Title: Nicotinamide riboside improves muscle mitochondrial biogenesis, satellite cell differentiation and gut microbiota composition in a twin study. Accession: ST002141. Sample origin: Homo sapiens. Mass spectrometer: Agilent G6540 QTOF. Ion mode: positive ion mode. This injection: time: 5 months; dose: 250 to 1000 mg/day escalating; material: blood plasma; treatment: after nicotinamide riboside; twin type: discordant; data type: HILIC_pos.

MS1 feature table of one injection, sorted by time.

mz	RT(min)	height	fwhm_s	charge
160.097	0.72	6.2e2	4	-
1584.151	0.72	4.7e2	2	-
802.594	0.73	1.9e3	4	-
664.456	0.73	1.4e3	20	-
1577.145	0.73	8.4e2	3	-
425.361	0.73	7.8e2	4	-
1581.160	0.73	6.0e2	4	-
300.202	0.74	7.6e2	5	-
821.529	0.74	6.6e2	9	-
844.523	0.74	5.6e2	10	-
123.116	0.75	2.1e3	2	-
1498.084	0.75	1.8e3	3	1
140.143	0.75	1.8e3	4	-
181.133	0.75	9.4e2	6	-
1496.073	0.75	9.3e2	3	1
354.266	0.75	7.6e2	2	-
283.192	0.76	1.6e3	3	-
282.279	0.76	9.2e2	6	-
213.098	0.76	6.7e2	7	-
170.153	0.76	5.8e2	4	-
1472.070	0.76	5.0e2	5	-
262.253	0.76	4.7e2	6	-
289.293	0.76	3.9e2	10	-
150.127	0.77	1.0e3	15	-
824.559	0.77	9.6e2	7	-
90.935	0.77	4.8e2	18	-
239.082	0.77	4.3e2	6	-
131.163	0.77	4.1e2	4	-
139.050	0.78	1.3e3	3	-
714.505	0.78	1.3e3	4	-
615.487	0.78	8.3e2	18	-
164.073	0.78	7.2e2	3	-
1474.086	0.78	5.9e2	3	1
650.440	0.78	4.8e2	2	-
210.134	0.78	4.7e2	9	-
440.379	0.78	4.7e2	6	-
341.254	0.79	2.2e3	5	-
532.439	0.79	1.8e3	18	1
822.544	0.79	1.4e3	7	-
751.548	0.79	9.1e2	5	-
109.076	0.79	6.3e2	23	-
515.413	0.80	1.8e3	18	1
752.550	0.80	1.6e3	3	-
391.285	0.80	5.1e2	6	-
200.162	0.80	4.5e2	7	-
710.206	0.80	4.3e2	6	-
690.508	0.81	1.3e3	4	1
331.259	0.81	1.2e3	2	-
340.350	0.81	6.2e2	12	-
599.249	0.81	6.2e2	6	-
186.185	0.81	4.2e2	4	-
336.317	0.82	1.5e3	10	-
266.223	0.82	7.6e2	9	-
720.563	0.82	7.3e2	2	-
178.105	0.82	6.3e2	4	-
243.207	0.82	5.9e2	14	-
230.177	0.82	5.2e2	4	-
111.091	0.82	5.1e2	6	-
396.357	0.82	4.7e2	8	-
386.291	0.83	1.8e3	4	-
682.364	0.83	1.8e3	4	1
490.353	0.83	1.1e3	5	-
336.323	0.83	9.6e2	5	-
762.505	0.83	7.7e2	2	-
144.139	0.83	6.9e2	7	-
1522.087	0.83	6.1e2	4	-
133.079	0.83	4.4e2	7	-
256.263	0.83	3.9e2	4	-
633.256	0.84	1.6e3	6	1
199.128	0.84	9.5e2	11	-
322.286	0.84	8.7e2	12	-
516.415	0.84	7.1e2	19	-
137.115	0.84	6.8e2	4	-
214.180	0.84	4.2e2	6	-
484.371	0.84	4.1e2	4	-
172.133	0.86	2.0e3	3	-
384.275	0.86	1.7e3	5	-
466.354	0.86	9.0e2	5	-
255.160	0.86	9.0e2	3	-
195.148	0.86	8.9e2	4	-
148.112	0.86	8.2e2	17	-
237.232	0.86	7.2e2	20	-
791.601	0.86	4.6e2	5	-
169.133	0.86	3.8e2	18	-
304.232	0.87	1.6e3	4	-
742.547	0.87	1.6e3	4	-
425.367	0.87	1.0e3	14	-
333.299	0.87	8.3e2	20	-
229.199	0.87	6.3e2	13	-
175.097	0.87	5.7e2	7	-
137.071	0.87	5.4e2	10	-
204.135	0.87	5.2e2	5	-
210.159	0.87	5.2e2	8	-
470.377	0.87	4.8e2	5	-
138.091	0.88	2.2e3	2	-
458.348	0.88	1.0e3	4	-
469.393	0.88	9.0e2	20	-
391.341	0.88	8.7e2	15	-
242.222	0.88	7.3e2	12	-
1358.828	0.88	6.9e2	4	1
557.445	0.88	6.8e2	15	-
319.286	0.88	5.3e2	4	-
172.169	0.88	5.2e2	7	-
123.096	0.88	5.0e2	5	-
200.166	0.88	4.6e2	8	-
512.415	0.89	2.1e3	155	-
288.290	0.89	1.8e3	12	-
239.149	0.89	1.2e3	12	-
181.134	0.89	9.1e2	12	-
171.149	0.89	5.0e2	19	-
435.235	0.90	2.2e3	6	1
304.226	0.90	2.0e3	2	-
336.218	0.90	1.6e3	3	-
377.326	0.90	1.4e3	45	-
356.243	0.90	1.3e3	3	-
247.108	0.90	1.0e3	4	-
234.222	0.90	7.0e2	9	-
280.238	0.90	5.9e2	7	-
438.324	0.90	5.7e2	4	-
325.203	0.90	5.0e2	10	-
139.123	0.91	1.8e3	10	-
192.139	0.91	1.7e3	31	-
244.191	0.91	1.6e3	16	1
428.336	0.91	1.1e3	16	-
440.338	0.91	9.8e2	4	-
738.354	0.91	9.1e2	5	-
102.091	0.91	8.7e2	2	-
755.359	0.91	8.3e2	4	-
198.159	0.91	6.4e2	7	-
827.691	0.91	6.3e2	4	-
213.198	0.91	6.2e2	7	-
358.093	0.91	4.9e2	3	-
216.196	0.91	3.8e2	6	-
239.083	0.91	3.7e2	5	-
371.327	0.92	2.1e3	4	-
797.650	0.92	1.9e3	6	1
194.117	0.92	1.7e3	13	-
311.313	0.92	1.3e3	10	-
803.604	0.92	1.3e3	6	1
833.649	0.92	1.1e3	7	-
795.617	0.92	8.5e2	7	-
364.141	0.92	6.0e2	9	-
287.234	0.92	4.3e2	5	-
849.627	0.92	3.9e2	6	-
266.105	0.92	3.7e2	6	-
129.102	0.93	1.4e3	4	-
182.082	0.93	1.3e3	2	-
779.603	0.93	1.2e3	6	-
301.118	0.93	1.1e3	13	-
828.670	0.93	7.9e2	4	-
157.137	0.93	7.5e2	13	-
831.633	0.93	6.8e2	5	1
680.513	0.93	5.8e2	8	-
346.133	0.93	4.7e2	13	-
136.051	0.93	4.5e2	6	-
781.618	0.94	1.9e3	6	-
132.102	0.94	1.7e3	6	-
105.954	0.94	1.5e3	13	-
466.247	0.94	1.4e3	4	2
707.593	0.94	1.2e3	8	-
771.637	0.94	1.2e3	7	1
315.134	0.94	8.0e2	2	-
773.647	0.94	7.8e2	6	-
496.170	0.94	7.6e2	4	-
827.671	0.94	6.8e2	5	-
321.216	0.94	5.9e2	3	-
145.097	0.94	5.6e2	4	-
835.662	0.94	4.8e2	6	-
326.198	0.95	1.6e3	2	-
756.606	0.95	1.5e3	5	-
351.329	0.95	9.0e2	15	-
312.155	0.95	8.9e2	4	-
144.102	0.95	7.1e2	13	-
378.322	0.95	6.4e2	4	-
498.404	0.95	5.0e2	7	-
308.295	0.96	1.7e3	18	1
364.341	0.96	1.7e3	18	-
678.562	0.96	1.3e3	7	-
743.604	0.96	1.2e3	4	-
745.617	0.96	9.6e2	7	-
453.398	0.96	9.3e2	42	-
490.228	0.96	8.5e2	4	-
451.164	0.96	8.1e2	8	-
126.110	0.96	6.7e2	3	-
210.162	0.96	5.2e2	4	-
239.080	0.96	4.6e2	4	-
334.307	0.96	4.4e2	10	-
139.050	0.96	4.0e2	9	-
749.556	0.96	3.8e2	3	-
430.315	0.97	1.8e3	4	-
751.572	0.97	1.3e3	4	1
243.288	0.97	1.0e3	21	-
923.013	0.97	1.0e3	26	-
385.348	0.97	8.6e2	15	-
122.054	0.97	8.2e2	4	-
792.593	0.97	6.6e2	4	-
391.286	0.97	6.3e2	30	-
533.441	0.97	5.8e2	13	-
798.534	0.97	4.4e2	5	-
354.339	0.97	4.2e2	7	-
330.228	0.98	2.1e3	2	-
384.347	0.98	1.7e3	15	-
753.589	0.98	1.1e3	6	1
337.143	0.98	1.1e3	12	-
114.055	0.98	1.1e3	9	-
537.535	0.98	1.1e3	18	-
141.103	0.98	8.1e2	5	-
766.572	0.98	7.2e2	6	-
347.315	0.98	5.6e2	16	-
257.156	0.98	5.2e2	3	-
805.549	0.98	4.0e2	7	-
142.097	0.98	4.0e2	7	-
331.236	0.99	9.4e2	4	-
243.135	0.99	8.9e2	10	-
340.353	0.99	7.5e2	10	-
767.552	0.99	7.3e2	4	-
538.537	0.99	6.1e2	20	-
746.619	0.99	5.5e2	4	-
170.129	0.99	5.2e2	7	-
172.097	0.99	4.6e2	15	-
131.162	0.99	4.2e2	6	-
410.290	1.00	1.8e3	2	-
715.575	1.00	1.7e3	7	1
336.321	1.00	1.2e3	11	1
156.113	1.00	7.6e2	9	-
173.164	1.00	6.7e2	5	-
308.186	1.00	6.0e2	4	-
272.233	1.00	5.4e2	4	-
279.159	1.00	3.9e2	5	-
723.542	1.01	2.2e3	4	1
730.537	1.01	1.2e3	7	-
649.527	1.01	7.8e2	4	1
100.112	1.01	7.2e2	6	-
312.159	1.01	6.6e2	5	-
679.559	1.01	5.9e2	7	-
828.436	1.01	5.9e2	7	1
123.098	1.01	4.6e2	7	-
741.531	1.02	2.2e3	5	1
496.420	1.02	2.2e3	33	-
739.514	1.02	1.4e3	7	1
428.300	1.02	8.3e2	2	-
1432.162	1.02	6.5e2	4	1
242.223	1.02	5.9e2	4	-
227.212	1.02	4.7e2	5	-
196.143	1.02	4.5e2	11	-
1430.139	1.02	4.0e2	4	-
542.424	1.02	3.9e2	4	-
288.290	1.03	1.9e3	22	-
1406.137	1.03	1.8e3	5	1
1404.123	1.03	1.6e3	5	1
792.457	1.03	8.0e2	7	-
223.218	1.03	6.9e2	6	-
1402.107	1.03	5.8e2	4	1
1462.136	1.03	5.3e2	5	-
585.476	1.03	4.8e2	45	-
802.491	1.03	4.3e2	5	-
384.273	1.05	1.0e3	6	-
398.374	1.05	8.6e2	10	-
409.370	1.05	7.1e2	10	-
283.173	1.05	5.3e2	7	-
219.989	1.05	5.0e2	4	-
803.495	1.05	4.3e2	5	-
228.134	1.05	4.3e2	7	-
687.542	1.06	1.7e3	5	-
699.543	1.06	1.3e3	8	1
600.467	1.06	1.2e3	7	-
1378.108	1.06	9.7e2	4	1
227.130	1.06	7.8e2	5	-
753.522	1.06	4.0e2	2	-
64.015	1.06	3.9e2	13	-
707.491	1.07	7.4e2	16	-
408.326	1.07	6.2e2	13	-
394.210	1.07	5.8e2	4	-
1376.091	1.07	5.6e2	4	1
206.189	1.07	5.2e2	5	-
830.436	1.07	5.0e2	5	-
573.850	1.07	4.3e2	4	-
127.086	1.08	9.7e2	3	-
322.284	1.08	7.5e2	20	-
360.227	1.08	5.4e2	6	-
344.283	1.08	4.2e2	5	-
426.352	1.08	3.9e2	7	-
298.046	1.08	3.8e2	4	-
248.168	1.09	1.1e3	4	-
697.524	1.09	8.9e2	6	1
113.107	1.09	7.6e2	6	-
713.497	1.09	7.4e2	6	1
382.260	1.09	5.9e2	4	-
829.678	1.09	5.2e2	15	-
273.219	1.09	5.2e2	8	-
372.271	1.09	5.1e2	7	-
300.207	1.09	4.9e2	4	-
176.144	1.09	4.2e2	7	-
695.504	1.09	4.0e2	6	-
370.250	1.10	7.9e2	4	-
162.127	1.10	7.0e2	10	-
150.103	1.10	5.8e2	2	-
731.541	1.10	4.7e2	4	-
661.528	1.11	2.2e3	5	1
488.278	1.11	2.1e3	5	1
899.638	1.11	1.3e3	4	1
377.188	1.11	9.1e2	3	1
659.512	1.11	6.3e2	23	-
210.161	1.11	5.3e2	17	-
708.494	1.11	5.1e2	20	-
481.361	1.11	4.5e2	4	-
242.223	1.12	7.0e2	4	-
157.170	1.12	6.6e2	4	-
111.091	1.12	5.3e2	11	-
185.130	1.12	5.3e2	6	-
164.103	1.13	1.4e3	4	-
921.619	1.13	6.2e2	3	-
679.513	1.13	5.9e2	15	1
672.523	1.13	5.8e2	10	-
199.081	1.13	5.7e2	6	-
711.488	1.13	4.6e2	3	-
395.324	1.13	4.5e2	2	-
396.335	1.13	4.4e2	3	-
542.431	1.13	3.8e2	7	-
645.495	1.14	2.1e3	6	1
472.304	1.14	1.3e3	5	-
282.279	1.14	9.6e2	14	-
587.286	1.14	9.2e2	4	-
195.149	1.14	7.7e2	12	-
285.188	1.14	7.5e2	6	-
174.124	1.14	4.6e2	4	-
319.283	1.14	4.4e2	19	-
213.196	1.14	4.3e2	11	-
563.264	1.14	4.0e2	4	-
716.551	1.14	3.8e2	7	-
284.185	1.15	1.7e3	5	-
105.954	1.15	1.5e3	18	-
734.558	1.15	5.8e2	3	-
153.066	1.15	4.7e2	5	-
211.146	1.15	4.3e2	5	-
832.583	1.15	4.2e2	8	-
58.065	1.15	3.9e2	6	-
589.298	1.15	3.8e2	3	-
508.375	1.16	2.2e3	5	1
572.367	1.16	1.4e3	4	1
608.464	1.16	6.6e2	5	-
301.119	1.16	6.1e2	10	-
271.203	1.16	5.2e2	6	-
262.253	1.16	4.7e2	5	-
100.076	1.17	1.3e3	3	-
346.259	1.17	1.0e3	4	-
297.255	1.17	8.8e2	3	-
174.149	1.17	7.7e2	7	-
203.064	1.17	7.6e2	7	-
469.392	1.17	7.3e2	10	-
199.131	1.17	7.0e2	11	-
177.104	1.17	5.0e2	13	-
125.089	1.17	4.3e2	3	-
90.935	1.17	4.3e2	16	-
89.060	1.17	4.2e2	16	-
366.371	1.17	4.0e2	9	-
550.386	1.18	1.6e3	4	1
116.107	1.18	1.1e3	4	-
157.134	1.18	7.5e2	13	-
181.170	1.18	5.8e2	7	-
74.096	1.18	5.8e2	18	-
400.271	1.18	4.8e2	4	-
440.380	1.18	4.0e2	9	-
226.159	1.19	1.4e3	43	-
226.177	1.19	8.8e2	3	-
312.159	1.19	7.7e2	15	-
515.411	1.19	7.2e2	10	-
257.221	1.19	5.7e2	12	-
142.060	1.19	5.6e2	4	-
582.297	1.19	5.3e2	3	-
300.201	1.19	4.8e2	6	-
676.283	1.20	1.3e3	4	-
606.448	1.20	1.1e3	5	-
617.466	1.20	9.4e2	5	1
243.135	1.20	8.7e2	11	-
356.243	1.20	7.7e2	2	-
710.206	1.20	5.1e2	7	-
746.564	1.20	4.5e2	6	-
285.298	1.21	1.1e3	10	-
402.286	1.21	8.0e2	3	-
122.080	1.21	6.4e2	8	-
224.127	1.21	4.5e2	4	-
172.097	1.21	4.3e2	10	-
580.433	1.22	6.5e2	3	-
312.155	1.22	5.6e2	7	-
337.317	1.22	5.3e2	9	-
834.601	1.22	4.6e2	10	-
198.158	1.22	4.1e2	5	-
602.348	1.22	4.0e2	4	-
1001.695	1.23	9.4e2	4	-
1003.709	1.23	8.7e2	2	1
732.343	1.23	6.9e2	3	-
229.198	1.23	6.7e2	20	-
299.139	1.23	6.2e2	4	-
612.251	1.23	6.1e2	3	-
347.314	1.23	4.1e2	5	-
562.326	1.24	1.2e3	4	1
168.102	1.24	1.1e3	3	-
504.345	1.24	9.3e2	4	-
611.245	1.24	9.2e2	4	-
